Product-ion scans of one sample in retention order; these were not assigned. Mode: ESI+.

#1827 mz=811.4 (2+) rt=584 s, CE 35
strong (>30%): 680.2 736.8
medium (5-30%): 666.6 680.9 722.9 737.5 788.5 793.7 1066.5 1164.6 1165.6 1222.5
weak (<5%): 1065.6

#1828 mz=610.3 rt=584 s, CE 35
strong (>30%): 397.2 398.3 448.2 449.2 578.3
medium (5-30%): 195.1 196.2 236.3 365.2 366.2 368.2 369.2 436.2 437.2 577.2

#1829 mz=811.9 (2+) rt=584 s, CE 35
strong (>30%): 680.5 736.7 737.4
medium (5-30%): 666.1 666.9 681.4 722.8 723.6 728.6 788.9 789.6 794.5 1066.5 1067.5 1164.6 1165.7 1166.6 1222.5 1223.6

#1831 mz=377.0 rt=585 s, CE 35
strong (>30%): 308.0 309.0

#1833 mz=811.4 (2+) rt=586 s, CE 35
strong (>30%): 680.3 736.8
medium (5-30%): 666.4 722.7 737.4 788.5 793.6 1065.5 1066.4 1164.7 1165.5 1166.6 1221.8 1222.6
weak (<5%): 727.7

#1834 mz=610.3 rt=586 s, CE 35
strong (>30%): 397.2 398.3 448.2 449.2 578.4
medium (5-30%): 195.2 236.2 365.3 366.2 368.2 369.3 436.2 437.3 577.3 592.2
weak (<5%): 174.2 196.2

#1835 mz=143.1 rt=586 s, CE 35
strong (>30%): 125.2
medium (5-30%): 71.3 97.2
weak (<5%): 122.8

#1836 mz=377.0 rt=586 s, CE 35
strong (>30%): 308.0 309.0

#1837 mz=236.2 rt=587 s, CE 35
strong (>30%): 86.3
medium (5-30%): 87.2 166.2

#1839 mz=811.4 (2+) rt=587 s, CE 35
strong (>30%): 680.2 736.8
medium (5-30%): 666.2 680.9 722.8 723.4 728.1 737.5 788.5 793.8 1066.5 1164.5 1165.5 1222.6
weak (<5%): 666.9 995.6 1065.5 1166.6

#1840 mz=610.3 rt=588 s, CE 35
strong (>30%): 397.2 398.2 448.2 449.2 578.3
medium (5-30%): 195.2 196.2 236.2 365.2 366.3 369.2 436.1 437.2 593.3
weak (<5%): 368.1 577.4 592.3

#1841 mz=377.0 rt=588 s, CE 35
strong (>30%): 308.0 309.0

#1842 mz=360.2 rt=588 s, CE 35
strong (>30%): 288.7 324.7 342.9
medium (5-30%): 127.2 162.7 163.4 258.6 274.1 278.8 281.2 284.3 301.3 307.0 314.1 315.1 316.1 331.2 342.0 350.9
weak (<5%): 203.5 270.2

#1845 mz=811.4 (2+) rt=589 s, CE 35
strong (>30%): 680.2 736.7 737.4
medium (5-30%): 666.6 681.0 722.8 723.5 728.5 788.5 794.1 1065.5 1066.4 1164.5 1165.5 1222.5
weak (<5%): 665.8 727.6 793.1 994.4 995.4 1166.5

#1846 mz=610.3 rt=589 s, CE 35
strong (>30%): 397.2 398.3 448.2 449.2 578.3
medium (5-30%): 195.1 196.2 236.2 365.2 366.2 368.2 369.2 436.2 437.2 577.2
weak (<5%): 237.2 435.6 592.2

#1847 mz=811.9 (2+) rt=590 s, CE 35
strong (>30%): 680.9 736.6 737.5
medium (5-30%): 666.2 666.8 680.2 723.2 789.0 793.7 794.3 1066.5 1067.5 1164.5 1165.5 1166.6 1223.6
weak (<5%): 723.9 729.0 995.5 1222.6

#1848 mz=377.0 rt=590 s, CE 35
strong (>30%): 308.0 309.0

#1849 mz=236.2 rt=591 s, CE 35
strong (>30%): 86.3
medium (5-30%): 87.3 166.2

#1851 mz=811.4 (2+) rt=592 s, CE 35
strong (>30%): 680.4 736.9
medium (5-30%): 666.2 679.8 722.8 728.1 788.1 788.7 794.0 1066.4 1164.5 1165.5 1222.6
weak (<5%): 723.5 793.3 1166.6

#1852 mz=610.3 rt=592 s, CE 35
strong (>30%): 397.2 398.2 448.2 449.3 578.3
medium (5-30%): 195.1 196.2 236.3 365.2 366.3 368.3 369.2 436.2 437.1 577.4

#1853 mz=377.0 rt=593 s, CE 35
strong (>30%): 308.0 309.0

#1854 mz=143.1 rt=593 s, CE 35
strong (>30%): 125.2
medium (5-30%): 97.3 102.3 107.3 115.2
weak (<5%): 57.4 71.3

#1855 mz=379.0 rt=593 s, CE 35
strong (>30%): 310.0 311.0

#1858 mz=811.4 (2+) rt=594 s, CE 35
strong (>30%): 680.2 736.8 737.4
medium (5-30%): 666.2 680.9 723.0 788.4 793.6 1066.5 1164.6 1165.5 1166.5 1222.5
weak (<5%): 728.0 995.3 1065.4 1221.5

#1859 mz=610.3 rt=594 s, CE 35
strong (>30%): 397.2 398.3 448.2 449.2 578.3
medium (5-30%): 195.2 236.1 365.2 366.2 369.2 436.2 437.2 577.4
weak (<5%): 196.2 368.1 593.3

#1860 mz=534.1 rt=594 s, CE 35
strong (>30%): 196.1 358.1
medium (5-30%): 238.0 414.1
weak (<5%): 150.1 292.1

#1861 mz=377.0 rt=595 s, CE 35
strong (>30%): 308.1 309.0

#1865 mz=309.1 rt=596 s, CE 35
strong (>30%): 162.1 179.1 180.1
medium (5-30%): 163.1 233.1 234.2 291.0

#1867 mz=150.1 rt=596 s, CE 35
strong (>30%): 104.1 133.1

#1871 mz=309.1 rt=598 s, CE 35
strong (>30%): 162.1 179.1 180.1
medium (5-30%): 163.2 233.1 234.2 291.0

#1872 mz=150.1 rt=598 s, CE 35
strong (>30%): 104.2 133.2

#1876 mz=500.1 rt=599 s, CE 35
strong (>30%): 297.2 307.2 481.6 482.6 491.6
medium (5-30%): 164.3 262.6 302.2 332.3 351.6 366.3 370.8 413.3 452.3 464.1
weak (<5%): 308.3 402.3

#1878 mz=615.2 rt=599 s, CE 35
strong (>30%): 422.9
medium (5-30%): 404.9

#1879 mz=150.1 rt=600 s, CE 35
strong (>30%): 104.2 133.1

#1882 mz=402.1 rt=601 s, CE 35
strong (>30%): 198.3
medium (5-30%): 135.2 173.1 181.1 191.0 204.9 210.0 212.1 232.1 268.1 273.2 285.7 287.4 335.3 340.5 342.0 374.3 383.4 384.4 385.4
weak (<5%): 163.2 240.3

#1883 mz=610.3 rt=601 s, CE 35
strong (>30%): 397.3 398.2 448.2 449.2
medium (5-30%): 195.1 196.2 236.2 365.2 366.2 368.2 369.2 436.2 437.2 577.6 578.3 592.2
weak (<5%): 593.2

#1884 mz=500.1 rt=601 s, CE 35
strong (>30%): 403.8
medium (5-30%): 308.1 408.2 481.7 483.4

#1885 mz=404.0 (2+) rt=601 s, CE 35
strong (>30%): 308.0
medium (5-30%): 198.1 385.1

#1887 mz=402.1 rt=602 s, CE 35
strong (>30%): 198.1
medium (5-30%): 135.0 152.3 181.1 205.2 240.2 283.5 337.5 357.9 383.9 384.9

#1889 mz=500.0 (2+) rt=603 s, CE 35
strong (>30%): 307.3 308.3 332.5 403.8
medium (5-30%): 230.3 254.3 267.3 300.2 385.2 453.5 480.8 481.7 482.6

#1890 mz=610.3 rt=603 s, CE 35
strong (>30%): 397.3 398.2 448.1 449.1 578.3
medium (5-30%): 195.1 196.3 236.2 237.2 365.2 366.2 368.3 369.3 436.2 437.2 577.2 592.3

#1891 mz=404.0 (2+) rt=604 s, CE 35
strong (>30%): 198.2 308.1
medium (5-30%): 152.2 385.2

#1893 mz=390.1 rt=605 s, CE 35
strong (>30%): 198.1
medium (5-30%): 152.3 181.2

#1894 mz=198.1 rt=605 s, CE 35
strong (>30%): 152.2 181.1

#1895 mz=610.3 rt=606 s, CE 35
strong (>30%): 397.2 398.3 448.2 449.2 578.2
medium (5-30%): 195.2 196.1 236.2 365.1 366.3 368.2 369.2 435.6 436.2 437.2
weak (<5%): 237.2 337.2 577.3 593.4

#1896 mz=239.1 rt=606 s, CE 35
strong (>30%): 133.2 136.2 221.0
medium (5-30%): 87.2 89.4 137.4 145.3 151.2 159.2 161.2 163.0 167.4 168.2 169.4 177.1 179.3 193.0 194.2 195.2 197.1 198.2 203.4 207.3 208.1 208.9 211.2 222.0 225.6

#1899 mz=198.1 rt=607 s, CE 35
strong (>30%): 152.2 181.1

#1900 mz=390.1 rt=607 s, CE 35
strong (>30%): 198.1
medium (5-30%): 152.2 181.1

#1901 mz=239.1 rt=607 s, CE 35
strong (>30%): 133.3 136.2 207.1 221.2
medium (5-30%): 87.6 89.3 119.3 137.3 151.0 163.2 167.4 168.2 175.3 179.3 182.7 191.2 193.4 194.1 195.1 197.1 198.1 207.7 208.3 209.2 211.4 216.1 218.1 222.2

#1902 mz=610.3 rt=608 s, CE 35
strong (>30%): 397.2 398.2 448.2 449.2 578.3
medium (5-30%): 195.1 236.3 365.2 366.2 368.2 369.2 436.2 437.3 577.2 592.4
weak (<5%): 196.1

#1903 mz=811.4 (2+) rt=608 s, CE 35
strong (>30%): 680.1 736.7
medium (5-30%): 666.5 680.9 722.7 737.4 788.1 788.9 793.6 1065.4 1066.5 1164.5 1165.5 1221.5 1222.5
weak (<5%): 665.8 727.6 994.5 1166.5

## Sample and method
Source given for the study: Spinacia oleracea
Mass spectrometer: LTQ-FT (Thermo Fisher Scientific)
Sample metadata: tissue: leaf; organism: Spinacia oleracea; cultivar: Nihon
Dataset: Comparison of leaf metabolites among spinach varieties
